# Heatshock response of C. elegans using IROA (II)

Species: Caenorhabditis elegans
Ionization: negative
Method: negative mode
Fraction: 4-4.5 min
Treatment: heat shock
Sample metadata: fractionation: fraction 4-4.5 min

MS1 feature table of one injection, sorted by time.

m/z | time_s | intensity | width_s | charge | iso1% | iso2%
422.964 | 504 | 1.1e5 | 5 | - | - | -
646.933 | 504 | 8.1e4 | 6 | - | - | -
131.044 | 504 | 7.7e4 | 210 | - | - | -
78.957 | 504 | 6.4e4 | 5 | - | - | -
588.899 | 504 | 6.0e4 | 8 | - | - | -
500.929 | 504 | 5.7e4 | 5 | - | - | -
478.947 | 504 | 4.9e4 | 5 | - | - | -
78.958 | 504 | 4.2e4 | 6 | - | - | -
212.067 | 504 | 4.0e4 | 8 | - | - | -
110.745 | 504 | 3.8e4 | 5 | - | - | -
476.277 | 504 | 3.5e4 | 59 | - | - | -
287.113 | 504 | 2.8e4 | 14 | - | - | -
176.850 | 506 | 2.3e4 | 56 | - | - | -
169.877 | 507 | 6.2e4 | 25 | - | - | -
137.966 | 507 | 2.3e4 | 19 | - | - | -
100.004 | 507 | 2.3e4 | 23 | - | - | -
148.918 | 508 | 2.4e4 | 23 | - | - | -
113.002 | 509 | 5.4e5 | 18 | - | - | -
106.041 | 509 | 9.1e4 | 8 | - | - | -
174.936 | 509 | 2.8e4 | 10 | - | - | -
112.971 | 510 | 6.8e4 | 13 | - | - | -
174.928 | 510 | 3.2e4 | 16 | - | - | -
188.951 | 511 | 3.7e5 | 6 | - | - | -
190.948 | 511 | 2.3e5 | 6 | - | - | -
256.938 | 511 | 1.2e5 | 6 | - | - | -
179.071 | 511 | 9.1e4 | 6 | - | - | -
192.945 | 511 | 4.7e4 | 4 | - | - | -
249.152 | 511 | 2.4e4 | 9 | - | - | -
449.148 | 514 | 3.4e5 | 4 | - | - | -
223.097 | 514 | 5.6e4 | 23 | - | - | -
179.034 | 514 | 3.4e4 | 187 | - | - | -
186.085 | 514 | 2.4e4 | 69 | - | - | -
139.003 | 515 | 3.3e4 | 19 | - | - | -
221.117 | 515 | 2.8e4 | 45 | - | - | -
182.977 | 515 | 2.4e4 | 69 | - | - | -
207.066 | 515 | 2.3e4 | 9 | - | - | -
100.905 | 515 | 2.3e4 | 16 | - | - | -
257.175 | 515 | 2.3e4 | 82 | - | - | -
141.030 | 515 | 2.2e4 | 61 | - | - | -
224.100 | 515 | 2.2e4 | 31 | - | - | -
73.020 | 516 | 1.2e5 | 204 | - | - | -
177.113 | 516 | 7.2e4 | 6 | - | - | -
176.110 | 516 | 5.3e4 | 5 | - | - | -
169.086 | 518 | 3.0e5 | 6 | - | - | -
229.144 | 518 | 2.6e5 | 5 | - | - | -
178.117 | 518 | 1.3e5 | 6 | - | - | -
170.090 | 518 | 8.4e4 | 6 | - | - | -
125.097 | 518 | 2.6e4 | 9 | - | - | -
210.040 | 519 | 8.5e4 | 3 | - | - | -
227.966 | 519 | 2.1e4 | 14 | - | - | -
112.982 | 520 | 1.3e5 | 17 | - | - | -
192.096 | 520 | 2.6e4 | 153 | - | - | -
92.929 | 520 | 2.3e4 | 30 | - | - | -
173.118 | 521 | 1.4e5 | 6 | - | - | -
112.999 | 521 | 1.3e5 | 25 | - | - | -
195.102 | 521 | 3.6e4 | 12 | - | - | -
456.986 | 523 | 6.2e4 | 5 | - | - | -
129.038 | 523 | 2.6e4 | 103 | - | - | -
197.020 | 525 | 1.1e5 | 5 | - | - | -
112.982 | 526 | 1.5e5 | 17 | - | - | -
174.948 | 526 | 8.7e4 | 20 | - | - | -
166.050 | 526 | 8.5e4 | 7 | - | - | -
185.118 | 526 | 5.2e4 | 21 | - | - | -
255.159 | 526 | 2.8e4 | 18 | - | - | -
100.905 | 526 | 2.5e4 | 23 | - | - | -
146.063 | 526 | 2.2e4 | 43 | - | - | -
327.217 | 527 | 3.0e4 | 12 | - | - | -
212.067 | 527 | 2.1e4 | 12 | - | - | -
166.058 | 528 | 3.7e4 | 6 | - | - | -
274.076 | 529 | 1.8e5 | 5 | - | - | -
275.079 | 529 | 1.7e5 | 5 | - | - | -
267.053 | 529 | 1.4e5 | 5 | - | - | -
282.103 | 529 | 1.1e5 | 5 | - | - | -
281.100 | 529 | 1.0e5 | 5 | - | - | -
268.056 | 529 | 9.6e4 | 5 | - | - | -
165.055 | 529 | 9.3e4 | 6 | - | - | -
174.085 | 529 | 6.4e4 | 6 | - | - | -
174.948 | 531 | 8.9e4 | 75 | - | - | -
329.232 | 531 | 6.9e4 | 7 | - | - | -
339.140 | 531 | 2.4e4 | 10 | - | - | -
449.148 | 532 | 3.1e5 | 5 | - | - | -
112.982 | 532 | 1.5e5 | 16 | - | - | -
179.071 | 532 | 5.2e4 | 12 | - | - | -
112.996 | 533 | 2.1e5 | 6 | - | - | -
112.977 | 533 | 2.0e5 | 5 | - | - | -
112.994 | 533 | 2.0e5 | 7 | - | - | -
112.979 | 533 | 1.6e5 | 5 | - | - | -
112.992 | 533 | 1.4e5 | 5 | - | - | -
112.975 | 533 | 1.3e5 | 6 | - | - | -
112.973 | 533 | 1.1e5 | 6 | - | - | -
215.051 | 533 | 1.1e5 | 7 | - | - | -
221.081 | 533 | 1.1e5 | 7 | - | - | -
174.975 | 533 | 9.6e4 | 7 | - | - | -
91.011 | 533 | 9.3e4 | 6 | - | - | -
90.998 | 533 | 9.2e4 | 11 | - | - | -
174.968 | 533 | 6.5e4 | 5 | - | - | -
174.934 | 533 | 5.9e4 | 10 | - | - | -
169.877 | 533 | 5.4e4 | 13 | - | - | -
186.005 | 533 | 5.3e4 | 10 | - | - | -
112.954 | 533 | 3.2e4 | 234 | - | - | -
503.296 | 533 | 2.3e4 | 29 | - | - | -
126.027 | 534 | 3.8e4 | 215 | - | - | -
174.979 | 535 | 5.0e4 | 11 | - | - | -
228.131 | 535 | 2.2e4 | 25 | - | - | -
74.024 | 537 | 4.7e5 | 137 | - | - | -
146.024 | 537 | 2.2e4 | 14 | - | - | -
202.152 | 537 | 2.2e4 | 19 | - | - | -
72.017 | 538 | 9.6e4 | 179 | - | - | -
119.036 | 538 | 6.1e4 | 99 | - | - | -
153.092 | 538 | 3.1e4 | 26 | - | - | -
176.851 | 538 | 2.4e4 | 45 | - | - | -
91.014 | 539 | 4.0e4 | 8 | - | - | -
387.285 | 542 | 3.0e5 | 5 | - | - | -
130.041 | 544 | 4.2e4 | 203 | - | - | -
207.102 | 544 | 3.5e4 | 32 | - | - | -
368.975 | 544 | 3.0e4 | 5 | - | - | -
100.905 | 544 | 2.3e4 | 21 | - | - | -
112.999 | 545 | 1.3e5 | 9 | - | - | -
119.036 | 545 | 6.6e4 | 13 | - | - | -
167.107 | 545 | 2.5e4 | 37 | - | - | -
166.050 | 546 | 5.5e4 | 5 | - | - | -
180.132 | 546 | 2.9e4 | 82 | - | - | -
260.915 | 546 | 2.2e4 | 26 | - | - | -
71.014 | 547 | 2.9e5 | 212 | - | - | -
315.180 | 547 | 1.2e5 | 5 | - | - | -
112.954 | 547 | 2.7e4 | 15 | - | - | -
485.347 | 547 | 2.6e4 | 24 | - | - | -
114.027 | 547 | 2.5e4 | 103 | - | - | -
464.277 | 549 | 3.5e4 | 41 | - | - | -
112.999 | 550 | 1.4e5 | 5 | - | - | -
196.983 | 550 | 3.2e4 | 10 | - | - | -
91.015 | 550 | 2.9e4 | 12 | - | - | -
495.291 | 550 | 2.8e4 | 12 | - | - | -
311.222 | 550 | 2.3e4 | 17 | - | - | -
239.128 | 551 | 5.6e4 | 5 | - | - | -
277.143 | 551 | 4.0e4 | 8 | - | - | -
835.644 | 551 | 2.7e4 | 7 | - | - | -
211.035 | 552 | 7.2e4 | 4 | - | - | -
139.003 | 552 | 2.9e4 | 95 | - | - | -
243.159 | 553 | 2.6e5 | 5 | - | - | -
223.133 | 553 | 3.0e4 | 10 | - | - | -
368.975 | 554 | 4.1e5 | 5 | - | - | -
480.952 | 554 | 5.4e4 | 4 | - | - | -
74.024 | 556 | 4.4e5 | 29 | - | - | -
111.045 | 556 | 3.7e4 | 187 | - | - | -
213.055 | 557 | 8.6e4 | 5 | - | - | -
112.982 | 558 | 1.6e5 | 41 | - | - | -
465.280 | 558 | 3.5e4 | 31 | - | - | -
176.835 | 558 | 2.3e4 | 186 | - | - | -
484.344 | 558 | 2.3e4 | 21 | - | - | -
285.206 | 559 | 2.9e4 | 50 | - | - | -
236.149 | 559 | 2.7e4 | 51 | - | - | -
172.106 | 559 | 2.5e4 | 45 | - | - | -
224.100 | 559 | 2.4e4 | 36 | - | - | -
225.112 | 560 | 7.5e4 | 55 | - | - | -
103.022 | 560 | 4.4e4 | 196 | - | - | -
237.153 | 560 | 3.1e4 | 50 | - | - | -
186.085 | 560 | 2.8e4 | 80 | - | - | -
134.036 | 560 | 2.3e4 | 60 | - | - | -
109.029 | 562 | 2.3e4 | 113 | - | - | -
253.144 | 563 | 2.3e5 | 5 | - | - | -
112.999 | 563 | 1.6e5 | 14 | - | - | -
112.973 | 563 | 8.7e4 | 6 | - | - | -
174.981 | 563 | 2.9e4 | 11 | - | - | -
163.003 | 563 | 2.4e4 | 32 | - | - | -
142.022 | 563 | 2.3e4 | 44 | - | - | -
176.850 | 563 | 2.1e4 | 7 | - | - | -
141.019 | 564 | 7.6e4 | 222 | - | - | -
492.272 | 564 | 2.9e4 | 18 | - | - | -
173.926 | 565 | 1.2e5 | 122 | - | - | -
265.156 | 565 | 4.0e4 | 8 | - | - | -
493.275 | 565 | 3.4e4 | 20 | - | - | -
177.091 | 566 | 8.1e4 | 7 | - | - | -
237.112 | 566 | 2.3e4 | 29 | - | - | -
220.792 | 568 | 2.1e4 | 76 | - | - | -
187.133 | 569 | 1.2e5 | 6 | - | - | -
211.035 | 569 | 1.0e5 | 7 | - | - | -
556.880 | 570 | 3.2e4 | 216 | - | - | -
201.149 | 571 | 1.7e5 | 18 | 1 | 14 | -
111.009 | 571 | 4.8e4 | 98 | - | - | -
102.047 | 571 | 3.5e4 | 166 | - | - | -
123.045 | 571 | 2.9e4 | 150 | - | - | -
205.086 | 571 | 2.7e4 | 80 | - | - | -
283.152 | 572 | 2.1e4 | 31 | - | - | -
112.974 | 574 | 5.7e4 | 11 | - | - | -
197.045 | 574 | 2.8e4 | 141 | - | - | -
112.968 | 574 | 2.2e4 | 12 | - | - | -
309.170 | 575 | 1.1e5 | 5 | - | - | -
211.061 | 575 | 2.2e4 | 55 | - | - | -
238.071 | 576 | 5.1e4 | 23 | - | - | -
112.999 | 577 | 1.2e5 | 6 | - | - | -
166.993 | 577 | 2.4e4 | 70 | - | - | -
101.981 | 579 | 2.6e4 | 151 | - | - | -
144.047 | 581 | 5.2e4 | 57 | - | - | -
74.024 | 582 | 4.0e5 | 71 | - | - | -
329.232 | 582 | 6.5e4 | 6 | - | - | -
199.133 | 582 | 4.0e4 | 11 | - | - | -
265.156 | 582 | 3.1e4 | 5 | - | - | -
112.999 | 583 | 1.4e5 | 8 | - | - | -
112.974 | 583 | 1.1e5 | 14 | - | - | -
241.144 | 583 | 5.6e4 | 12 | - | - | -
99.046 | 583 | 3.0e4 | 218 | - | - | -
569.356 | 583 | 2.7e4 | 38 | - | - | -
180.066 | 584 | 1.0e5 | 5 | - | - | -
257.067 | 584 | 9.4e4 | 8 | - | - | -
547.283 | 584 | 7.1e4 | 36 | - | - | -
224.789 | 584 | 2.4e4 | 106 | - | - | -
361.162 | 585 | 1.3e5 | 5 | - | - | -
169.877 | 585 | 8.1e4 | 56 | - | - | -
202.951 | 587 | 3.2e5 | 6 | - | - | -
460.925 | 587 | 2.8e5 | 8 | - | - | -
528.912 | 587 | 2.1e5 | 8 | - | - | -
184.984 | 587 | 9.8e4 | 6 | - | - | -
462.922 | 587 | 9.7e4 | 7 | - | - | -
335.222 | 587 | 9.2e4 | 5 | - | - | -
530.909 | 587 | 6.8e4 | 7 | - | - | -
544.968 | 587 | 5.0e4 | 7 | - | - | -
91.013 | 587 | 5.0e4 | 11 | - | - | -
596.900 | 587 | 4.7e4 | 7 | - | - | -
364.943 | 587 | 4.1e4 | 6 | - | - | -
566.346 | 587 | 3.4e4 | 36 | - | - | -
410.948 | 587 | 3.3e4 | 6 | - | - | -
486.319 | 587 | 3.2e4 | 38 | - | - | -
209.081 | 587 | 2.6e4 | 85 | - | - | -
174.981 | 587 | 2.6e4 | 7 | - | - | -
207.138 | 588 | 1.1e5 | 10 | - | - | -
496.354 | 588 | 8.4e4 | 35 | - | - | -
111.009 | 588 | 3.8e4 | 10 | - | - | -
162.893 | 588 | 2.8e4 | 105 | - | - | -
251.132 | 589 | 1.3e5 | 6 | - | - | -
119.036 | 589 | 5.8e4 | 82 | - | - | -
257.175 | 589 | 5.6e4 | 7 | - | - | -
90.996 | 589 | 5.6e4 | 8 | - | - | -
495.350 | 589 | 4.9e4 | 30 | - | - | -
483.309 | 589 | 4.8e4 | 38 | - | - | -
488.326 | 589 | 2.6e4 | 42 | - | - | -
194.988 | 589 | 2.2e4 | 8 | - | - | -
112.982 | 590 | 1.5e5 | 41 | - | - | -
104.994 | 590 | 1.4e5 | 10 | - | - | -
342.078 | 590 | 4.4e4 | 6 | - | - | -
548.286 | 590 | 4.1e4 | 39 | - | - | -
91.015 | 590 | 2.9e4 | 20 | - | - | -
565.343 | 590 | 2.4e4 | 24 | - | - | -
478.292 | 591 | 5.9e5 | 35 | - | - | -
480.299 | 591 | 2.8e5 | 43 | 1 | 45 | 17
500.366 | 591 | 2.8e5 | 37 | - | - | -
498.360 | 591 | 2.3e5 | 37 | - | - | -
497.357 | 591 | 1.5e5 | 35 | - | - | -
546.280 | 591 | 7.6e4 | 32 | - | - | -
485.316 | 591 | 5.0e4 | 29 | - | - | -
568.353 | 591 | 3.9e4 | 17 | - | - | -
487.322 | 591 | 3.4e4 | 33 | - | - | -
494.346 | 591 | 2.8e4 | 26 | - | - | -
479.296 | 593 | 5.4e5 | 38 | - | - | -
499.363 | 593 | 2.9e5 | 36 | - | - | -
501.369 | 593 | 2.0e5 | 36 | - | - | -
197.962 | 593 | 1.4e5 | 191 | - | - | -
567.350 | 593 | 3.5e4 | 47 | - | - | -
484.312 | 593 | 3.3e4 | 39 | - | - | -
113.018 | 593 | 2.8e4 | 13 | - | - | -
175.061 | 593 | 2.7e4 | 165 | - | - | -
194.111 | 593 | 2.5e4 | 120 | - | - | -
134.036 | 594 | 2.9e4 | 42 | - | - | -
887.480 | 594 | 2.2e4 | 10 | - | - | -
142.022 | 594 | 2.2e4 | 32 | - | - | -
214.050 | 595 | 4.9e5 | 5 | - | - | -
267.159 | 595 | 1.3e5 | 5 | - | - | -
193.086 | 595 | 6.3e4 | 8 | - | - | -
494.287 | 595 | 5.1e4 | 7 | - | - | -
209.117 | 595 | 2.5e4 | 12 | - | - | -
240.095 | 595 | 2.5e4 | 53 | - | - | -
395.242 | 596 | 2.4e5 | 4 | - | - | -
495.291 | 596 | 4.9e4 | 7 | - | - | -
147.039 | 596 | 4.1e4 | 139 | - | - | -
273.133 | 596 | 2.6e4 | 7 | - | - | -
112.982 | 597 | 1.5e5 | 20 | - | - | -
162.056 | 597 | 2.4e4 | 29 | - | - | -
112.999 | 600 | 1.3e5 | 12 | - | - | -
112.973 | 600 | 1.0e5 | 5 | - | - | -
174.926 | 600 | 2.5e4 | 8 | - | - | -
309.170 | 601 | 1.9e5 | 5 | - | - | -
192.110 | 601 | 1.2e5 | 40 | - | - | -
99.926 | 601 | 8.1e4 | 145 | - | - | -
146.036 | 601 | 2.7e4 | 109 | - | - | -
208.097 | 602 | 2.2e4 | 12 | - | - | -
174.948 | 603 | 4.2e4 | 37 | - | - | -
174.949 | 603 | 3.3e4 | 23 | - | - | -
179.056 | 603 | 2.2e4 | 7 | - | - | -
211.133 | 605 | 2.8e4 | 37 | - | - | -
210.076 | 606 | 5.6e5 | 6 | - | - | -
144.991 | 606 | 1.4e5 | 6 | - | - | -
133.060 | 606 | 2.7e4 | 137 | - | - | -
117.919 | 606 | 2.4e4 | 20 | - | - | -
138.060 | 606 | 2.3e4 | 18 | - | - | -
185.118 | 606 | 2.2e4 | 11 | - | - | -
194.082 | 607 | 5.6e4 | 5 | - | - | -
310.175 | 608 | 9.1e4 | 8 | - | - | -
223.133 | 608 | 6.2e4 | 7 | - | - | -
309.170 | 609 | 2.0e5 | 5 | - | - | -
190.015 | 609 | 2.9e4 | 12 | - | - | -
238.071 | 611 | 7.5e4 | 6 | - | - | -
448.966 | 611 | 6.6e4 | 12 | - | - | -
277.144 | 611 | 2.9e4 | 16 | - | - | -
225.076 | 611 | 2.5e4 | 139 | - | - | -
474.261 | 612 | 4.4e4 | 13 | - | - | -
91.014 | 612 | 4.2e4 | 23 | - | - | -
184.984 | 613 | 3.3e5 | 6 | - | - | -
415.316 | 613 | 2.0e5 | 5 | - | - | -
277.183 | 613 | 9.9e4 | 13 | - | - | -
475.264 | 613 | 4.2e4 | 12 | - | - | -
467.296 | 613 | 3.6e4 | 26 | - | - | -
466.293 | 613 | 3.3e4 | 22 | - | - | -
505.311 | 613 | 2.7e4 | 17 | - | - | -
369.191 | 614 | 2.9e5 | 4 | - | - | -
215.164 | 614 | 1.6e5 | 22 | 1 | 12 | -
201.149 | 614 | 6.3e4 | 7 | - | - | -
307.158 | 614 | 4.4e4 | 5 | - | - | -
245.102 | 614 | 2.5e4 | 152 | - | - | -
283.152 | 614 | 2.4e4 | 16 | - | - | -
166.993 | 614 | 2.4e4 | 25 | - | - | -
499.264 | 615 | 5.5e5 | 12 | - | - | -
498.261 | 615 | 4.7e5 | 8 | - | - | -
500.267 | 615 | 3.2e5 | 11 | 1 | 40 | 9
521.337 | 615 | 3.0e5 | 11 | - | - | -
293.175 | 615 | 2.7e5 | 6 | - | - | -
520.334 | 615 | 2.6e5 | 8 | - | - | -
522.341 | 615 | 2.3e5 | 7 | - | - | -
112.006 | 615 | 2.1e5 | 124 | - | - | -
519.331 | 615 | 2.0e5 | 10 | - | - | -
518.327 | 615 | 1.5e5 | 6 | - | - | -
523.344 | 615 | 1.3e5 | 6 | - | - | -
517.324 | 615 | 8.2e4 | 13 | - | - | -
567.251 | 615 | 7.2e4 | 7 | - | - | -
516.321 | 615 | 5.0e4 | 7 | - | - | -
568.255 | 615 | 4.9e4 | 8 | - | - | -
588.322 | 615 | 4.0e4 | 6 | - | - | -
542.952 | 615 | 3.9e4 | 10 | - | - | -
249.149 | 615 | 2.9e4 | 17 | - | - | -
590.330 | 615 | 2.8e4 | 5 | - | - | -
515.318 | 615 | 2.5e4 | 6 | - | - | -
224.789 | 615 | 2.3e4 | 37 | - | - | -
257.067 | 615 | 2.2e4 | 13 | - | - | -
416.960 | 617 | 4.2e5 | 6 | - | - | -
442.958 | 617 | 8.7e4 | 5 | - | - | -
566.248 | 617 | 4.1e4 | 18 | - | - | -
213.149 | 617 | 3.0e4 | 131 | - | - | -
185.118 | 617 | 2.7e4 | 82 | - | - | -
273.133 | 617 | 2.4e4 | 19 | - | - | -
239.067 | 618 | 2.8e5 | 5 | - | - | -
250.975 | 618 | 1.2e5 | 6 | - | - | -
364.943 | 618 | 1.0e5 | 7 | - | - | -
195.138 | 618 | 1.0e5 | 5 | - | - | -
307.115 | 618 | 9.6e4 | 5 | - | - | -
410.948 | 618 | 8.7e4 | 5 | - | - | -
106.041 | 618 | 5.9e4 | 7 | - | - | -
504.308 | 618 | 2.3e4 | 19 | - | - | -
258.051 | 619 | 2.7e5 | 5 | - | - | -
224.998 | 619 | 3.9e4 | 95 | - | - | -
112.982 | 620 | 1.4e5 | 23 | - | - | -
199.133 | 620 | 2.2e4 | 23 | - | - | -
179.056 | 621 | 2.1e4 | 18 | - | - | -
451.265 | 624 | 6.4e4 | 7 | - | - | -
520.908 | 624 | 5.7e4 | 168 | - | - | -
450.261 | 624 | 5.6e4 | 7 | - | - | -
759.563 | 624 | 2.5e4 | 15 | - | - | -
108.007 | 624 | 2.4e4 | 15 | - | - | -
734.579 | 624 | 2.3e4 | 10 | - | - | -
333.134 | 625 | 6.4e5 | 6 | 1 | 13 | -
401.121 | 625 | 1.0e5 | 5 | - | - | -
271.191 | 625 | 5.6e4 | 7 | - | - | -
141.030 | 625 | 2.4e4 | 16 | - | - | -
191.019 | 625 | 2.3e4 | 24 | - | - | -
470.328 | 625 | 2.3e4 | 6 | - | - | -
231.087 | 625 | 2.2e4 | 13 | - | - | -
488.977 | 625 | 2.2e4 | 16 | - | - | -
125.035 | 625 | 2.2e4 | 16 | - | - | -
512.958 | 626 | 2.8e5 | 6 | - | - | -
297.152 | 626 | 2.1e5 | 15 | 1 | 16 | -
323.185 | 626 | 1.5e5 | 5 | - | - | -
222.790 | 626 | 3.1e4 | 187 | - | - | -
220.792 | 626 | 2.5e4 | 45 | - | - | -
361.162 | 627 | 1.2e5 | 5 | - | - | -
144.047 | 627 | 4.2e4 | 42 | - | - | -
886.783 | 627 | 2.4e4 | 37 | - | - | -
143.044 | 627 | 2.4e4 | 30 | - | - | -
760.662 | 627 | 2.3e4 | 17 | - | - | -
201.096 | 627 | 2.2e4 | 20 | - | - | -
243.086 | 627 | 2.2e4 | 42 | - | - | -
224.092 | 629 | 3.4e5 | 5 | - | - | -
432.930 | 629 | 1.7e5 | 7 | - | - | -
112.982 | 629 | 1.4e5 | 13 | - | - | -
434.927 | 629 | 5.1e4 | 7 | - | - | -
458.929 | 629 | 3.7e4 | 7 | - | - | -
869.757 | 629 | 2.7e4 | 18 | - | - | -
141.092 | 629 | 2.1e4 | 35 | - | - | -
455.318 | 630 | 7.7e4 | 7 | - | - | -
112.975 | 630 | 6.6e4 | 17 | - | - | -
91.014 | 630 | 5.2e4 | 15 | - | - | -
458.328 | 630 | 4.3e4 | 7 | - | - | -
453.311 | 630 | 3.7e4 | 7 | - | - | -
